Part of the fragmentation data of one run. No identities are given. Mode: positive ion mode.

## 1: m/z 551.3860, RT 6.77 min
strong at m/z 313.183	509.388	549.416.

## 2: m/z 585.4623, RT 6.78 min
strong at m/z 345.154.

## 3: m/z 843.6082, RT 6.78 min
strong at m/z 755.503	756.507.
weak at m/z 727.508	728.513	757.510	758.512	812.570	813.578	814.585	843.596.

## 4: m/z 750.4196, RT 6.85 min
strong at m/z 709.383	710.386	711.383.
weak at m/z 693.352	694.354	695.350	712.384.

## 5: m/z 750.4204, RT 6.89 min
strong at m/z 709.383	710.384	711.382.
weak at m/z 693.351	694.350	695.349	712.381.

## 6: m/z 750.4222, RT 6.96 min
strong at m/z 709.383	710.385	711.384.
weak at m/z 693.356	694.349	695.350	712.385.

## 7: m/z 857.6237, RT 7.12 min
strong at m/z 755.504	756.508	757.511.
weak at m/z 727.503	728.520	758.519	812.565	813.589	814.592	857.615.

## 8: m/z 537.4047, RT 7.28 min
strong at m/z 535.418.

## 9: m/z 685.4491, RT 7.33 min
strong at m/z 685.440.
weak at m/z 683.423.

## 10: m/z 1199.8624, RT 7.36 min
strong at m/z 537.401.
weak at m/z 538.403	539.399	685.442	686.444.

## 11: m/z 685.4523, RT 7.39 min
strong at m/z 685.440.

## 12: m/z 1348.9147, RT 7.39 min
strong at m/z 685.438	686.440.
weak at m/z 687.444.

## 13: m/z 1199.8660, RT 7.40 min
strong at m/z 537.395	538.399	685.436.
weak at m/z 539.396	686.436	687.442.

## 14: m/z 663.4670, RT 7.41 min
strong at m/z 383.142	439.205	495.267	496.267	551.328	552.334	607.392	608.396.
weak at m/z 327.079	440.210.

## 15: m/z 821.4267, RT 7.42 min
strong at m/z 685.436	686.437.
weak at m/z 687.443.

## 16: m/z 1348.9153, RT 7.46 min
strong at m/z 685.438	686.440.
weak at m/z 687.444.

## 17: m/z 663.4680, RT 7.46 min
strong at m/z 383.142	439.203	495.264	496.268	551.328	552.331	607.392.
weak at m/z 327.077	440.208	608.396.

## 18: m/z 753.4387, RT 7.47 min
strong at m/z 685.437	686.438.
weak at m/z 687.443.

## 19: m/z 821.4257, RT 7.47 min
strong at m/z 685.437	686.435.
weak at m/z 687.440.

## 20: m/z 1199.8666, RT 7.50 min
strong at m/z 537.395	538.399	685.434.
weak at m/z 539.396	686.436	687.437.

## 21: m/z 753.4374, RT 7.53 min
strong at m/z 685.439	686.439.
weak at m/z 687.444.

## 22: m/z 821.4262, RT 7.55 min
strong at m/z 685.440	686.439.
weak at m/z 687.450.

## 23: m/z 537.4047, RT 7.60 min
strong at m/z 537.398.
weak at m/z 535.414.

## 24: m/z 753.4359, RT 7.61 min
strong at m/z 685.438	686.441.
weak at m/z 226.951	687.446.

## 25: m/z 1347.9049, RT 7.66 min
strong at m/z 685.440	686.442.
weak at m/z 687.451.

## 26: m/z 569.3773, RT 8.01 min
strong at m/z 226.951.
weak at m/z 158.962.

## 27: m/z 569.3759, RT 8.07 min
strong at m/z 226.953.
weak at m/z 158.961	525.407.

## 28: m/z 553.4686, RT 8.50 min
strong at m/z 550.610	551.439.

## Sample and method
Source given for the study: Marine Actinomycetes
Mass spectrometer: micrOTOF-Q II
Preparation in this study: Small-scale cultures extracted with ethyl acetate/methanol; analysed by LC-MS on a micrOTOF-Q II.
This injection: extract: ethyl acetate/methanol; medium: ISP2; material: culture extract
Dataset: 1000Actinomycetes-EthylAcetate
Accession: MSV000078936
